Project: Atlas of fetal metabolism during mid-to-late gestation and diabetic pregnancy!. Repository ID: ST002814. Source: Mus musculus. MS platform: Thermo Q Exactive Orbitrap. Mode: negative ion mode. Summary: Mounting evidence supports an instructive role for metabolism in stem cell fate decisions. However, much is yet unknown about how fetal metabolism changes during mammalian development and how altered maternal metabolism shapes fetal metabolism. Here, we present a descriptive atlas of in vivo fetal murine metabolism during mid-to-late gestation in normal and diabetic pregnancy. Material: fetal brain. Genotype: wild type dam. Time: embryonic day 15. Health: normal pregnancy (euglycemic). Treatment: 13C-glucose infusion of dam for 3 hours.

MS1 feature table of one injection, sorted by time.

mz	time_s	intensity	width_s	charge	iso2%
220.874	1137	2.8e4	24	-	-
138.990	1137	2.7e4	27	-	-
210.880	1137	2.7e4	17	-	-
598.726	1137	2.7e4	59	-	-
578.683	1137	2.7e4	41	-	-
179.928	1137	2.6e4	21	-	-
163.935	1137	2.6e4	34	-	-
190.890	1137	2.5e4	72	-	-
758.619	1137	2.4e4	38	-	-
341.818	1137	2.4e4	34	-	-
158.910	1137	2.3e4	24	-	-
586.671	1137	2.2e4	38	-	-
720.663	1137	2.2e4	45	-	-
440.767	1137	1.8e4	52	-	-
840.536	1137	1.7e4	31	-	-
240.861	1137	1.6e4	14	-	-
116.954	1140	2.0e5	24	-	-
116.953	1140	2.0e5	34	-	-
496.708	1140	1.6e5	58	-	-
474.727	1140	1.6e5	52	-	-
536.726	1140	1.4e5	55	-	-
430.737	1140	1.0e5	55	-	-
156.938	1140	9.1e4	93	-	-
232.903	1140	8.4e4	34	-	-
301.826	1140	7.9e4	24	-	-
160.926	1140	7.6e4	42	-	-
160.940	1140	7.4e4	34	-	-
160.942	1140	6.6e4	34	-	-
538.724	1140	6.2e4	55	1	-
182.937	1140	6.1e4	68	-	-
198.875	1140	5.8e4	24	-	-
116.966	1140	5.6e4	38	-	-
340.811	1140	5.5e4	24	-	-
236.847	1140	4.9e4	24	-	-
498.771	1140	4.9e4	27	-	-
236.821	1140	4.6e4	21	-	-
598.663	1140	4.6e4	52	-	-
154.893	1140	4.6e4	21	-	-
392.781	1140	4.5e4	24	-	-
676.635	1140	4.5e4	48	-	-
140.944	1140	4.0e4	38	-	-
176.937	1140	3.9e4	38	-	-
179.909	1140	3.7e4	27	-	-
614.635	1140	3.4e4	41	-	-
401.781	1140	3.1e4	34	-	-
222.019	1140	3.1e4	45	-	-
734.575	1140	3.1e4	48	-	-
160.939	1140	3.0e4	41	-	-
138.922	1140	3.0e4	31	-	-
276.893	1140	2.9e4	35	-	-
517.716	1140	2.6e4	45	-	-
616.673	1140	2.6e4	38	-	-
500.769	1140	2.5e4	21	-	-
302.856	1140	2.5e4	21	-	-
296.822	1140	2.4e4	17	-	-
516.716	1140	2.3e4	45	-	-
872.485	1140	2.3e4	28	-	-
836.528	1140	2.3e4	38	-	-
894.467	1140	2.1e4	31	-	-
118.941	1140	2.0e4	27	-	-
198.921	1140	2.0e4	24	-	-
117.972	1140	1.8e4	14	-	-
798.574	1140	1.6e4	41	-	-
558.708	1144	1.0e5	41	-	-
172.915	1144	9.7e4	97	-	-
596.664	1144	9.1e4	51	-	-
116.991	1144	8.6e4	28	-	-
636.682	1144	7.0e4	52	-	-
476.725	1144	7.0e4	55	-	-
514.680	1144	5.5e4	52	-	-
696.619	1144	5.4e4	48	1	62
612.637	1144	5.0e4	52	-	-
674.637	1144	4.9e4	55	-	-
116.951	1144	4.7e4	41	-	-
634.619	1144	4.0e4	55	-	-
130.973	1144	3.5e4	42	-	-
660.662	1144	3.4e4	48	-	-
154.891	1144	3.4e4	34	-	-
712.593	1144	3.3e4	48	-	-
718.600	1144	2.6e4	51	-	-
834.530	1144	2.3e4	45	-	-
552.674	1144	2.1e4	62	-	-
714.591	1144	2.0e4	38	-	-
585.672	1144	2.0e4	45	-	-
139.956	1144	1.7e4	34	-	-
237.133	1144	1.7e4	151	-	-
72.961	1147	7.8e4	28	-	-
182.987	1147	7.8e4	55	-	-
198.872	1147	4.9e4	31	-	-
796.575	1147	2.9e4	52	-	-
566.695	1147	2.8e4	48	-	-
650.593	1147	2.8e4	48	-	-
736.637	1147	2.4e4	38	-	-
636.618	1147	2.4e4	52	-	-
95.974	1147	2.3e4	21	-	-
567.694	1147	2.3e4	28	-	-
158.935	1147	2.2e4	89	-	-
678.638	1147	2.1e4	41	-	-
756.555	1147	2.0e4	45	-	-
874.483	1147	1.5e4	34	-	-
